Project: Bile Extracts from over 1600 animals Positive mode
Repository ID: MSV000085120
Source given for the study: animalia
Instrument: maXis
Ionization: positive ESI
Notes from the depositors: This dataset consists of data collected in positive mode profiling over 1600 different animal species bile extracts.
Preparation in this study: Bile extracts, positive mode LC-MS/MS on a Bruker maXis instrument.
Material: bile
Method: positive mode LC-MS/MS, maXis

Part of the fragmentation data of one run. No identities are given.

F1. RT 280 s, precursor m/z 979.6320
319.2418 4
337.2512 23
338.2562 5
412.2820 10
426.2979 100
427.3026 28
428.3042 4
430.2935 8
444.3090 60
445.3118 16
462.3190 23
463.3222 7
464.2818 47
465.2830 14
466.2868 4
480.3315 24
481.3354 7
482.2896 8
488.2935 5
500.3052 8

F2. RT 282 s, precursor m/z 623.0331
287.9489 5
289.9420 8
290.9273 4
291.9392 5
309.9527 4
329.9594 4
331.9532 13
333.9506 4
351.9624 11
353.9587 6
393.9711 23
395.9702 4
413.9763 14
415.9739 18
455.9878 19
457.9888 6
475.9935 26
477.9923 42
478.9850 5
540.0051 98
541.0098 14
558.0191 31
559.0209 4
623.0338 100

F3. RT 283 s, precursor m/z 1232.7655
412.2868 11
430.2973 17
448.3051 17
449.3103 6
464.2812 39
465.2897 15
466.3145 61
467.3184 15
468.3201 5
480.3266 7
482.2935 36
483.2996 14
500.3031 100
501.3079 30
502.3024 12
522.2823 5
965.6151 29
966.6218 20
967.6177 6
999.6049 31
1000.6142 21
1001.6107 15
1002.6077 4

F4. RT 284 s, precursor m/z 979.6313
337.2511 24
338.2539 6
412.2821 12
413.2897 4
426.2978 100
427.3018 34
428.3080 5
430.2919 10
444.3083 58
445.3142 20
446.3126 4
462.3208 36
463.3271 11
464.2809 46
465.2847 14
466.2910 5
480.3324 28
481.3344 7
482.2902 9
488.2918 5
500.3017 7

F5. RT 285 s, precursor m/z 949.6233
339.2690 10
412.2831 9
414.2983 82
415.3014 23
430.2916 8
432.3080 31
433.3135 9
448.3033 5
464.2815 100
465.2845 28
466.3094 14
482.2908 15
483.2925 6
500.3048 14

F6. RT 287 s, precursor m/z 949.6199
158.0822 4
337.2519 12
339.2676 14
412.2827 62
413.2870 20
414.2987 81
415.3037 23
416.3013 5
430.2926 68
431.2977 20
432.3076 26
433.3080 11
448.3024 33
449.3059 10
450.3100 5
464.2816 100
465.2842 31
466.3149 79
467.3176 22
468.3174 5
482.2914 14
483.2888 5
488.2989 14
500.3051 9

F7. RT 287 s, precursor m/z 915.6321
209.1302 6
309.2554 10
310.2656 5
337.2495 29
338.2523 12
339.2648 9
355.2567 13
356.2658 6
373.2745 6
412.2838 100
413.2882 27
414.2995 74
415.2986 13
430.2910 67
431.3022 16
432.3128 16
433.2931 5
433.3163 4
448.2223 8
448.3018 83
449.3097 20
466.2547 4
466.3210 16
467.3006 5

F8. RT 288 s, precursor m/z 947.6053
309.2569 8
337.2515 5
355.2621 14
373.2719 9
412.2833 8
430.2934 17
431.2946 5
448.3039 100
449.3066 27
450.3101 5
464.2816 13
465.2847 4
466.3138 6

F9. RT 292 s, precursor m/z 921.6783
412.2847 12
430.2946 27
431.2972 9
448.3033 22
449.3086 8
466.3159 100
467.3195 28
468.3204 5
483.3386 9
488.2955 5

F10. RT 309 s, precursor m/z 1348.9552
414.2981 33
415.3012 9
432.3088 32
433.3123 9
450.3193 100
451.3229 29
452.3257 5
899.6371 18
900.6400 11

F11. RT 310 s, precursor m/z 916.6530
339.2661 7
412.2816 15
413.2848 5
414.2977 100
415.3017 29
430.2922 10
432.3084 27
433.3128 8
450.3191 26
451.3212 7
470.2870 7
472.3015 61

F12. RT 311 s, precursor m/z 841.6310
321.2542 5
339.2656 17
356.2921 38
357.2969 11
374.3008 6
392.3121 5
414.2971 100
415.3015 28
416.3071 5
432.3073 16
433.3132 5
450.3190 9

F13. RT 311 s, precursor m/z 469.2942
158.0802 16
161.1317 6
189.1638 6
199.1482 7
201.1646 6
209.1320 8
211.1459 9
213.1639 6
215.1763 11
225.1622 5
227.1398 8
227.1790 6
229.1584 8
319.2410 10
321.2532 13
337.2480 22
338.2574 12
339.2643 26
340.2726 10
397.2711 20
412.2836 37
413.2887 13
414.2138 6
414.2978 100
415.3008 30
416.3059 5
452.3113 5
454.2885 20

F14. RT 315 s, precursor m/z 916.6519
321.2567 5
339.2664 15
412.2822 8
414.2978 100
415.3014 30
416.3049 5
428.3134 89
429.3164 30
430.3052 7
432.3095 25
433.3118 8
446.3250 21
447.3264 8
450.3195 20
451.3242 6
464.3344 13
465.3383 5
472.3030 25

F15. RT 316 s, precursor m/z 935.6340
339.2692 4
412.2845 5
414.2990 44
415.3013 15
428.3129 5
430.2957 4
432.3099 11
450.3174 10
466.3105 4
472.3010 52
473.3028 13
486.3166 100
487.3214 29
488.2955 14
489.3116 8

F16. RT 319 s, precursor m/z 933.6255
339.2683 7
414.2982 100
415.3020 29
416.3057 4
428.3141 8
432.3092 22
433.3132 6
450.3181 14
451.3217 4
464.3339 4
466.3057 5
472.3023 30
473.3046 6
486.3183 54
487.3226 14

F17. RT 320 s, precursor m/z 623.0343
125.9926 4
204.9746 4
289.9445 6
291.9397 4
331.9532 12
333.9457 5
351.9595 9
353.9531 6
373.9638 4
393.9659 23
413.9797 12
415.9728 14
455.9857 21
457.9798 8
475.9916 23
477.9898 44
478.9762 6
540.0070 100
541.0082 15
558.0173 29
623.0339 99

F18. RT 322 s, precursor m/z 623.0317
125.9918 5
269.9387 5
289.9412 7
291.9373 5
331.9554 14
351.9606 10
352.9478 5
353.9546 4
373.9664 4
391.9788 4
393.9688 25
395.9650 5
413.9730 15
415.9724 15
455.9869 19
457.9839 9
475.9964 25
476.9859 4
477.9897 35
478.9944 5
540.0049 100
541.0125 11
558.0165 36
623.0299 93

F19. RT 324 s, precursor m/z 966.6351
339.2667 6
414.2981 100
415.3011 28
416.3065 5
432.3082 28
433.3135 8
450.3185 22
451.3200 6

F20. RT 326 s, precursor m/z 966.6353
339.2658 6
414.2982 100
415.3017 28
416.3035 4
432.3082 25
433.3136 7
450.3183 21
451.3203 5

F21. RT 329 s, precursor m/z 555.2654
142.9418 4
144.9970 3
167.0789 3
175.1169 4
176.0850 3
184.0691 4
243.1367 3
285.0104 3
335.1957 3
432.1713 3
457.2975 3
459.3536 5
475.3088 3
476.2874 3
477.3403 5
494.2830 6
495.2895 7
519.0663 3
537.2256 7
537.2593 7
539.2505 5
544.2636 4
551.1905 4
553.2629 3
555.2628 100

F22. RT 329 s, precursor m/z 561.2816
119.0783 3
142.9381 56
144.9334 3
164.1016 2
167.0644 3
173.1320 3
184.0688 5
225.0435 2
344.9712 4
365.3237 3
366.3227 4
414.0303 2
418.9891 7
441.3335 9
442.3337 3
455.2581 2
459.3365 3
465.3093 2
472.3038 9
504.1776 2
523.1766 2
540.2635 5
541.2391 3
556.2451 4
558.3130 3
561.2831 100

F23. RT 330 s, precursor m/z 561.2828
141.0236 5
142.9373 68
144.9289 6
158.0200 5
184.0723 10
210.0596 5
213.1700 5
215.1827 7
233.1864 6
258.0957 7
264.0553 6
337.2445 7
365.2933 5
367.3320 7
414.2707 6
418.9954 6
422.2044 5
441.3264 6
472.2169 5
472.2663 6
472.3093 19
473.2940 9
488.2715 6
526.2149 8
541.2854 6
556.2778 5
558.2367 7
561.2781 100

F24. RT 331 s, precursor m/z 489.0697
184.0737 11
185.0813 8
205.1220 10
226.9874 10
227.0452 15
229.0285 8
262.1524 8
328.2699 8
328.9699 8
345.9872 17
346.9606 13
347.9779 20
360.9970 12
365.7982 9
413.2620 36
414.2865 9
418.0405 10
470.2158 15
470.2564 27
471.2369 11
471.2906 26
474.2616 9
486.2271 9
486.2690 13
486.3228 100
487.2466 8
487.3149 43
489.0700 96

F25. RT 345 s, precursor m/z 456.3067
95.0835 6
257.2523 6
258.2537 4
282.2777 8
313.2708 98
314.2738 23
315.2829 5
438.2849 6
456.3038 100

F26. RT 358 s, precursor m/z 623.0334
125.9925 6
204.9733 4
269.9404 6
287.9457 4
289.9389 6
290.0082 4
290.9223 5
291.9399 4
309.9504 6
331.9497 8
351.9639 10
353.9555 7
373.9662 7
393.9678 23
395.9671 4
413.9765 12
415.9679 14
455.9846 25
457.9798 7
475.9908 20
477.9914 41
478.9945 7
540.0058 100
541.0076 12
558.0181 34
559.0328 4
602.0314 5
623.0296 86

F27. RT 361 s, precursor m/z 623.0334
204.9729 4
245.9346 4
269.9326 4
287.9521 4
289.9402 7
290.9273 7
331.9486 9
351.9596 8
353.9589 5
373.9655 6
393.9691 24
395.9684 6
413.9738 12
415.9706 15
416.9568 4
455.9871 21
456.9889 4
457.9799 5
475.9930 24
476.9905 4
477.9876 48
478.9875 8
540.0067 99
541.0143 13
558.0175 36
559.0226 6
623.0331 100

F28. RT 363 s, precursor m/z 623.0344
125.9923 7
184.0755 6
247.9332 5
274.9371 5
289.9464 11
290.9285 6
291.9403 7
329.9595 7
331.9521 14
333.9507 8
351.9629 9
353.9613 6
393.9712 27
395.9613 5
413.9767 14
415.9712 16
455.9903 23
457.9790 8
475.9969 28
477.0023 5
477.9839 29
478.9863 8
539.8747 5
540.0077 98
541.0066 13
558.0208 39
559.0229 6
623.0311 100

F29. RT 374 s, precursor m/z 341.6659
109.0973 5
128.0797 5
163.0753 14
172.9482 9
184.0729 9
188.0974 7
190.9636 14
198.9639 6
233.0237 8
246.9809 9
252.9710 5
255.9995 6
257.9998 18
264.9864 6
266.0140 5
266.8225 5
282.0120 7
283.0982 6
283.1718 6
283.2636 100
284.2317 13
284.2580 16
308.0208 7
314.0331 12
322.2687 7
327.0240 5
327.0769 15

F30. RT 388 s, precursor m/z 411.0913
95.0869 6
97.1054 7
107.0817 9
136.9566 6
158.0771 6
159.1203 6
161.1236 7
163.0184 6
175.1572 7
185.0726 9
215.1748 13
224.0677 14
225.0349 19
226.0455 22
227.0384 22
228.0435 14
229.0334 10
239.1819 9
243.1766 7
286.9998 6
301.0575 13
302.0599 9
336.2076 7
339.2173 24
341.2341 6
359.2259 8
360.2722 8
411.0903 100
